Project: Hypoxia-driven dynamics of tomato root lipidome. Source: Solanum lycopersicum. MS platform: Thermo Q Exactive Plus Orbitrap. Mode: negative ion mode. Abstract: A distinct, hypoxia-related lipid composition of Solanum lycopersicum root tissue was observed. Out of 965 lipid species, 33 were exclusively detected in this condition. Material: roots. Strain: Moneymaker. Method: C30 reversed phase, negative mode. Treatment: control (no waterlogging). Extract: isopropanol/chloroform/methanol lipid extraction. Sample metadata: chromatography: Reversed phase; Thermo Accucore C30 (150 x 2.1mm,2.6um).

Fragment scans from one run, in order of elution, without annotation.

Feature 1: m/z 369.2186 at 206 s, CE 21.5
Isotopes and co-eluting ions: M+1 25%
295.182, 100
233.167, 55
339.765, 44
196.221, 42
89.056, 41
311.279, 39

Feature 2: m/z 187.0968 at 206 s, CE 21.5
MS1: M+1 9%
187.097, 100
125.096, 55
69.096, 39
113.925, 8
69.092, 8
159.893, 7
158.892, 6
142.897, 5
99.924, 4
116.927, 4
143.898, 3
98.938, 3
126.099, 3
169.085, 3

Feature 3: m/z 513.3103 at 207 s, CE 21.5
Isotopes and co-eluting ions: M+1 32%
513.309, 100
288.293, 11
57.036, 6

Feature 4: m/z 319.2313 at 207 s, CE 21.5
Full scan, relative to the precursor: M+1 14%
319.231, 100
243.815, 2
187.185, 1
304.074, 1
118.838, 1
141.856, 1

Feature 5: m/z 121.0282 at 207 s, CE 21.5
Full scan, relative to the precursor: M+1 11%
121.028, 100
94.028, 3

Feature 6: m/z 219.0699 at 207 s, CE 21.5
69.027, 100

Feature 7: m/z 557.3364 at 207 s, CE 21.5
288.293, 100
511.319, 11
70.950, 8
61.930, 7
61.927, 6
268.058, 6
497.334, 4

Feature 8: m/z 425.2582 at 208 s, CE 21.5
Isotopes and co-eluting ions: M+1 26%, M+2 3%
425.258, 100
69.989, 1
69.994, 1

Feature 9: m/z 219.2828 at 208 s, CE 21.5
219.175, 100
219.130, 1
219.219, 1

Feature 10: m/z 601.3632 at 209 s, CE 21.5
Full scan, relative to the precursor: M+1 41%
601.363, 100
378.428, 2
91.966, 2
357.391, 2
93.048, 2

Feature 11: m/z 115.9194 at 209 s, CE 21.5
115.919, 100
99.924, 12
70.415, 2

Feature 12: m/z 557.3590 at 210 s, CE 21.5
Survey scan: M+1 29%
288.293, 100
511.316, 9
61.930, 8
268.060, 7
61.927, 6
497.333, 5
288.260, 4
152.995, 3
534.165, 2
519.037, 2
